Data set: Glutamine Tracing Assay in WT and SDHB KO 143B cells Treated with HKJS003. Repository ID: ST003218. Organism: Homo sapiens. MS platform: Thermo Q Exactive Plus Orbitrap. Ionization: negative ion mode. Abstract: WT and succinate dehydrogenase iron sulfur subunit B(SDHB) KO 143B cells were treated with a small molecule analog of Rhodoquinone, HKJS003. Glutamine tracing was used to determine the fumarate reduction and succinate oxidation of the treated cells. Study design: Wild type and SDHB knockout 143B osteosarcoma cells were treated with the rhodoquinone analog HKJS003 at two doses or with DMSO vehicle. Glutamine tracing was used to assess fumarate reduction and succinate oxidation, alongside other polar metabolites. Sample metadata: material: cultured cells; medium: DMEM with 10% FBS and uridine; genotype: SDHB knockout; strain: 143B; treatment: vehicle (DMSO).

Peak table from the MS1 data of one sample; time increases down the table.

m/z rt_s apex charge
331.265 121 8.3e4 -
242.176 121 6.1e4 -
695.467 121 6.0e4 -
341.306 122 3.9e5 1
239.238 122 3.5e5 1
251.202 122 3.0e5 1
866.556 122 3.0e5 1
828.577 122 2.9e5 1
249.078 122 2.9e5 -
830.593 122 2.7e5 -
534.490 122 2.3e5 1
388.156 122 1.7e5 -
269.131 122 1.6e5 -
295.228 122 1.1e5 -
817.543 122 9.0e4 -
313.275 122 7.6e4 -
284.223 122 6.3e4 -
259.246 122 6.2e4 -
255.365 122 6.0e4 -
283.147 122 5.8e4 -
234.010 122 5.5e4 -
536.506 122 4.6e5 1
277.145 122 3.4e5 -
271.228 122 3.0e5 1
336.328 122 1.2e5 1
267.269 122 1.1e5 -
508.474 122 8.8e4 -
497.168 122 8.5e4 -
283.229 122 7.2e4 -
481.258 122 6.4e4 -
842.557 123 3.5e5 -
790.524 123 3.3e5 1
252.074 123 3.2e5 -
269.213 123 2.8e5 1
776.547 123 2.7e5 1
697.482 123 1.6e5 1
716.525 123 1.6e5 -
832.571 123 1.4e5 -
150.030 123 1.4e5 -
206.163 123 1.4e5 -
98.035 123 1.2e5 -
76.003 123 1.1e5 -
826.562 123 1.1e5 -
807.559 123 9.7e4 -
243.100 123 8.5e4 -
730.540 123 7.5e4 -
252.100 123 7.4e4 -
299.223 123 7.3e4 -
856.606 123 6.9e4 -
242.105 123 6.2e4 -
645.451 124 4.4e5 1
297.244 124 3.0e5 1
240.205 124 3.0e5 -
233.155 124 1.6e5 -
491.318 124 1.1e5 -
643.435 124 1.1e5 -
313.079 124 1.1e5 -
657.487 124 9.9e4 -
228.089 124 8.7e4 -
475.322 124 8.4e4 1
230.105 124 7.9e4 -
689.475 124 6.9e4 1
685.482 124 6.3e4 -
239.060 125 2.3e5 -
816.541 125 2.0e5 -
134.894 125 2.0e5 -
223.028 125 1.5e5 -
258.153 125 1.0e5 -
211.170 125 1.0e5 -
743.544 125 9.8e4 -
631.472 125 9.7e4 -
324.291 125 8.4e4 -
872.600 125 8.1e4 -
853.581 125 7.3e4 -
247.072 125 7.1e4 -
255.197 125 6.3e4 -
223.134 125 6.2e4 -
243.196 125 5.8e4 -
329.306 125 5.3e4 -
489.302 125 3.1e5 1
417.338 125 9.2e4 1
599.501 125 6.5e4 -
619.435 125 5.3e4 -
804.578 126 4.7e5 1
673.482 126 4.7e5 1
353.049 126 4.2e5 1
764.508 126 3.2e5 -
699.498 126 2.9e5 1
244.138 126 2.7e5 1
766.526 126 2.4e5 -
802.562 126 2.2e5 -
672.471 126 1.9e5 -
831.596 126 1.6e5 -
197.154 126 1.5e5 -
91.176 126 8.7e4 -
207.139 126 8.3e4 -
278.148 126 7.0e4 -
298.275 126 5.6e4 -
429.080 126 4.1e5 1
269.140 126 4.1e5 1
528.274 126 1.8e5 1
234.064 126 1.2e5 -
236.105 126 8.1e4 -
398.266 126 7.2e4 -
506.290 126 6.8e4 -
617.419 126 6.4e4 -
153.991 128 6.5e4 -
568.269 128 5.4e4 -
103.039 128 5.3e4 -
552.274 128 8.0e4 -
445.273 128 6.1e4 1
669.451 128 6.0e4 -
221.154 129 1.4e5 -
833.612 129 1.0e5 -
343.260 129 1.0e5 -
211.134 129 9.8e4 -
138.030 129 9.3e4 -
110.043 129 7.8e4 -
162.078 129 6.7e4 -
745.558 129 6.2e4 -
621.305 129 1.0e5 1
492.346 129 9.1e4 1
365.118 129 8.6e4 -
188.111 130 2.2e5 -
761.547 130 2.1e5 -
219.175 130 1.6e5 -
253.145 130 1.2e5 -
172.142 130 1.0e5 -
203.093 130 9.6e4 -
610.337 130 9.4e4 -
89.013 130 8.6e4 -
174.067 130 8.0e4 -
161.082 130 8.0e4 -
214.073 130 7.6e4 -
196.062 130 7.6e4 -
243.100 130 7.3e4 -
736.533 130 6.8e4 -
156.056 130 6.4e4 -
260.638 130 6.2e4 -
226.073 130 5.8e4 -
71.012 130 5.5e4 -
477.344 131 1.1e5 1
685.518 131 8.0e4 -
254.031 131 5.6e4 -
595.290 131 5.4e4 -
464.315 132 3.0e5 1
236.078 132 2.9e5 -
619.290 132 1.6e5 1
747.568 132 8.4e4 -
462.300 132 8.0e4 -
117.055 132 7.5e4 -
270.117 132 7.5e4 -
151.050 132 7.0e4 -
136.891 132 6.2e4 -
790.597 132 6.2e4 -
616.472 132 3.6e5 1
500.279 132 1.9e5 1
473.306 132 9.5e4 1
588.440 132 6.5e4 1
510.321 132 5.6e4 -
192.038 133 2.6e5 -
496.269 133 1.3e5 -
735.531 133 1.2e5 -
155.107 133 1.1e5 -
220.101 133 7.0e4 -
169.123 133 6.9e4 -
113.060 133 6.1e4 -
173.118 133 5.8e4 -
436.284 134 3.8e5 1
571.290 134 2.3e5 1
610.373 134 1.3e5 1
614.456 134 1.1e5 1
498.290 134 1.1e5 1
494.253 134 9.3e4 1
270.026 134 9.3e4 -
628.326 134 8.4e4 1
463.284 134 8.3e4 -
630.343 134 5.4e4 -
457.236 134 5.3e4 -
74.004 135 2.3e5 -
423.289 135 1.3e5 -
659.503 135 1.1e5 -
331.143 135 7.2e4 2
273.133 135 7.0e4 -
642.488 135 7.0e4 -
569.274 135 6.6e4 -
437.268 135 3.1e5 1
604.326 135 1.2e5 1
496.342 135 9.4e4 -
570.344 135 7.9e4 1
606.343 135 7.4e4 -
478.331 135 6.7e4 -
522.357 135 5.9e4 -
667.191 136 4.2e5 1
396.087 136 4.0e5 1
171.059 136 2.8e5 -
193.048 136 2.6e5 -
452.279 136 2.5e5 1
566.347 136 2.5e5 1
158.060 136 1.9e5 -
114.037 136 1.5e5 -
78.958 136 1.2e5 -
744.556 136 1.2e5 -
355.074 136 1.2e5 -
433.017 136 1.0e5 1
417.074 136 8.7e4 -
520.342 136 7.9e4 -
552.369 136 6.1e4 -
570.379 136 4.3e5 1
494.326 136 2.8e5 1
419.258 136 1.1e5 -
461.268 136 9.5e4 1
315.175 136 7.6e4 -
618.484 136 5.5e4 -
540.332 138 4.0e5 1
568.363 138 3.9e5 1
832.608 138 1.8e5 -
421.273 138 1.1e5 -
580.327 138 1.1e5 1
158.072 138 9.4e4 -
468.310 138 8.4e4 -
144.110 138 8.3e4 -
824.585 138 7.9e4 -
152.995 138 7.6e4 -
241.084 138 7.4e4 -
311.187 138 7.4e4 -
117.019 138 6.4e4 -
277.018 138 2.4e5 -
526.316 138 6.2e4 -
464.278 138 5.6e4 -
554.383 138 5.4e4 -
289.088 139 2.9e5 -
141.091 139 1.0e5 -
407.221 139 9.9e4 1
835.627 139 5.7e4 -
766.578 139 5.4e4 -
395.257 139 2.9e5 1
653.376 139 9.0e4 1
560.339 139 6.1e4 1
187.006 141 4.4e5 -
554.311 141 2.6e5 1
526.352 141 1.0e5 1
351.033 141 1.0e5 -
301.159 141 6.8e4 -
307.113 141 4.2e5 1
298.275 141 1.5e5 1
381.205 141 8.0e4 -
480.347 141 7.4e4 -
290.091 141 5.4e4 -
136.051 142 4.8e5 -
200.057 142 6.7e4 -
176.046 142 6.6e4 -
383.328 142 6.3e4 -
230.068 142 5.3e4 -
185.111 142 5.3e4 -
369.312 142 1.0e5 -
528.295 143 1.5e5 1
188.035 143 1.3e5 -
796.558 143 5.4e4 -
255.228 145 8.0e4 -
341.281 145 2.8e5 1
448.307 145 8.7e4 -
283.258 146 1.1e5 -
159.102 146 6.9e4 -
514.285 147 7.2e4 1
243.171 147 5.5e4 -
207.012 148 4.1e5 -
834.623 148 1.2e5 -
145.086 148 6.6e4 -
255.222 148 5.9e4 -
255.114 148 3.5e5 1
182.045 149 2.1e5 -
238.128 149 1.1e5 -
279.127 149 6.1e4 -
213.963 151 3.1e5 -
262.579 151 1.1e5 -
215.093 151 7.8e4 -
873.672 151 6.7e4 -
183.102 151 6.7e4 -
151.039 151 5.9e4 -
229.156 151 5.6e4 -
325.168 151 5.5e4 -
85.065 151 5.4e4 -
309.102 151 1.4e5 1
289.120 151 1.2e5 -
117.019 152 1.2e5 -
378.242 152 1.0e5 1
229.084 152 7.8e4 -
261.134 152 6.1e4 -
412.318 152 9.7e4 -
513.155 152 6.9e4 1
155.070 154 7.5e4 -
128.071 154 7.3e4 -
196.010 155 1.0e5 -
107.037 155 9.6e4 -
144.045 155 6.7e4 -
357.062 155 5.5e4 1
168.049 155 5.3e4 -
172.991 156 8.1e4 -
134.006 158 1.2e5 -
108.019 159 2.8e5 -
115.014 159 9.3e4 -
224.094 159 8.4e4 -
255.100 159 8.3e4 -
115.029 159 7.9e4 -
94.992 159 6.5e4 -
218.068 159 5.9e4 -
180.033 161 1.3e5 -
131.070 161 8.2e4 -
111.044 161 5.7e4 -
134.048 162 7.7e4 -
150.001 162 6.9e4 -
151.039 162 5.7e4 -
371.060 165 2.8e5 -
138.030 165 1.6e5 -
147.030 165 9.6e4 -
176.046 165 8.7e4 -
179.057 165 8.6e4 -
104.024 165 7.9e4 -
151.062 165 7.6e4 -
244.062 165 7.3e4 -
193.073 165 6.1e4 -
269.116 165 6.0e4 -
117.045 165 5.8e4 -
72.992 165 5.7e4 -
257.116 165 5.7e4 -
174.055 165 5.6e4 -
212.057 165 5.3e4 -
89.023 167 4.6e5 -
144.056 167 3.3e5 -
164.046 167 2.8e5 -
117.019 167 1.6e5 -
203.093 167 1.3e5 -
237.089 167 1.3e5 1
160.062 167 1.2e5 -
159.030 167 1.2e5 -
162.078 167 1.2e5 -
142.040 167 1.1e5 -
211.073 167 1.1e5 -
205.073 167 1.0e5 -
199.062 167 9.6e4 -
155.036 167 9.5e4 -
162.030 167 8.1e4 -
185.046 167 6.9e4 -
122.071 167 6.5e4 -
187.073 167 6.3e4 -
108.032 167 6.0e4 -
182.046 167 5.9e4 -
173.118 167 5.8e4 -
180.077 167 5.7e4 -
94.038 167 5.5e4 -
158.054 167 5.4e4 -
372.063 170 6.3e4 -
172.991 171 5.3e4 -
241.073 171 7.5e4 -
117.019 172 7.6e4 -
255.222 172 5.7e4 -
220.065 175 1.4e5 -
188.986 175 7.7e4 -
91.039 175 6.5e4 -
552.298 175 6.2e4 -
159.102 175 6.0e4 -
133.065 177 6.7e4 -
849.605 180 5.3e4 -
92.032 183 6.9e4 -
169.086 183 5.6e4 -
73.016 183 5.4e4 -
90.008 184 4.3e5 -
158.046 184 2.1e5 -
188.092 184 2.1e5 -
228.089 184 1.5e5 -
209.045 184 1.3e5 -
155.035 184 1.3e5 -
204.089 184 1.1e5 -
243.100 184 9.8e4 -
182.046 184 9.4e4 -
199.073 184 9.1e4 -
205.073 184 8.4e4 -
226.073 184 8.2e4 -
143.035 184 8.1e4 -
148.062 184 7.7e4 -
158.081 184 7.0e4 -
253.084 184 6.8e4 -
218.068 184 6.6e4 -
193.073 184 6.5e4 -
141.030 184 6.4e4 -
117.045 184 6.4e4 -
197.083 184 6.1e4 -
227.105 184 6.0e4 -
266.116 184 6.0e4 -
170.046 184 5.8e4 -
96.044 184 5.7e4 -
95.060 184 5.7e4 -
222.078 184 5.7e4 -
172.070 184 5.7e4 -
131.043 184 5.6e4 -
246.100 184 5.3e4 -
191.057 187 2.0e5 -
223.074 187 8.3e4 -
172.051 187 6.9e4 -
